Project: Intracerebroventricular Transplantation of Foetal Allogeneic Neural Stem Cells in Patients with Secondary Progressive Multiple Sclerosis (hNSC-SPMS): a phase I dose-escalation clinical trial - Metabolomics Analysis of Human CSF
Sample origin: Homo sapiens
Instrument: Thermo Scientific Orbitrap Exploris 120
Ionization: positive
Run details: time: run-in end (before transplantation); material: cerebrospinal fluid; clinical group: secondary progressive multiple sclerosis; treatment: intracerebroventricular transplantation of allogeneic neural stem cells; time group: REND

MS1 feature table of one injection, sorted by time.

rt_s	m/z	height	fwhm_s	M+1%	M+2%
116	445.2774	1.1e5	2	-	-
116	291.1958	8.6e4	1	-	-
116	556.1726	8.0e4	16	-	-
116	311.2198	5.1e4	5	-	-
116	339.1415	4.5e4	4	-	-
116	153.0546	4.3e5	1	-	-
116	267.1566	3.7e5	2	12	-
116	367.2091	2.5e5	2	21	-
116	127.1119	1.6e5	5	-	-
116	265.0354	1.2e5	2	-	-
116	353.1571	1.2e5	1	-	-
116	225.0429	1.0e5	1	-	-
116	145.1224	9.4e4	4	-	-
116	227.1642	9.4e4	2	-	-
116	128.1071	8.9e4	3	-	-
116	185.1172	8.4e4	3	-	-
116	209.1536	5.9e4	5	-	-
116	226.1802	5.4e4	2	-	-
116	218.0424	3.5e5	1	-	-
116	345.2272	3.3e5	1	-	-
116	131.5336	2.1e5	15	-	-
116	287.0174	1.4e5	2	-	-
116	113.0169	1.3e5	18	-	-
116	132.5313	8.4e4	13	-	-
116	112.5198	7.8e4	6	-	-
116	90.9768	7.2e5	1	-	-
116	302.0200	4.5e5	1	-	-
116	166.1121	3.6e5	1	-	-
116	519.1391	3.3e5	23	-	-
116	159.9692	2.8e5	1	-	-
116	199.1692	2.3e5	2	-	-
116	172.9563	1.8e5	9	-	-
116	135.0029	1.8e5	1	-	-
116	383.2177	1.4e5	1	-	-
116	195.9934	1.4e5	13	-	-
116	295.1904	1.3e5	2	-	-
116	283.0304	1.3e5	2	-	-
116	183.9885	1.2e5	1	-	-
116	180.9898	1.2e5	1	-	-
116	186.9810	9.2e4	1	-	-
116	341.0335	8.9e4	2	-	-
116	313.1623	7.9e4	1	-	-
116	181.9882	6.9e4	4	-	-
116	345.1885	6.8e4	2	-	-
116	174.9534	5.9e4	10	-	-
116	201.9909	5.9e4	1	-	-
116	183.9877	4.8e4	4	-	-
117	168.0550	5.9e5	1	-	-
117	177.0398	5.9e5	1	-	-
117	150.0445	4.7e5	1	-	-
117	191.0709	3.1e5	1	-	-
117	169.0347	3.0e5	1	-	-
117	202.1801	2.8e5	1	-	-
117	205.1311	2.8e5	1	-	-
117	279.1202	2.5e5	2	-	-
117	192.0506	2.3e5	1	-	-
117	151.0241	1.8e5	1	-	-
117	169.1223	1.6e5	2	-	-
117	207.0867	1.3e5	1	-	-
117	187.1327	1.2e5	2	-	-
117	139.9880	9.6e4	15	-	-
117	174.0401	8.6e4	1	-	-
117	205.0835	6.9e4	1	-	-
117	151.1118	6.6e4	2	-	-
117	126.9721	6.1e4	11	-	-
117	178.9907	6.0e4	11	-	-
117	266.1726	3.6e5	1	-	-
117	99.0138	2.6e5	2	-	-
117	244.1907	1.4e5	1	-	-
117	269.1386	1.0e5	5	-	-
117	259.1541	6.2e4	9	-	-
117	160.0968	5.5e4	2	-	-
117	371.2404	2.2e5	1	21	-
117	349.2585	1.7e5	1	-	-
117	251.1252	1.7e5	2	-	-
117	224.1257	1.6e5	1	-	-
117	295.2268	1.3e5	2	-	-
117	202.1438	1.1e5	2	-	-
117	313.2374	8.4e4	2	-	-
117	703.2148	7.4e4	11	-	-
117	105.9537	6.9e4	11	-	-
117	101.0963	5.2e4	5	-	-
117	193.1221	4.7e4	10	-	-
117	325.2486	4.3e5	1	24	-
117	207.0991	4.2e5	2	-	-
117	271.1151	1.6e5	1	-	-
117	262.1413	1.2e5	1	-	-
117	68.9935	9.3e4	14	-	-
117	293.1359	9.2e4	7	-	-
117	307.1515	9.1e4	6	-	-
117	112.5279	8.1e4	11	-	-
117	247.2268	8.1e4	1	-	-
117	281.1357	7.9e4	6	-	-
117	337.1622	7.0e4	8	-	-
117	152.9949	6.6e4	15	-	-
117	192.1747	6.1e4	5	-	-
117	197.1172	5.7e4	8	-	-
117	611.1686	4.7e4	10	-	-
118	230.1751	5.8e5	1	-	-
118	252.1570	5.1e5	1	-	-
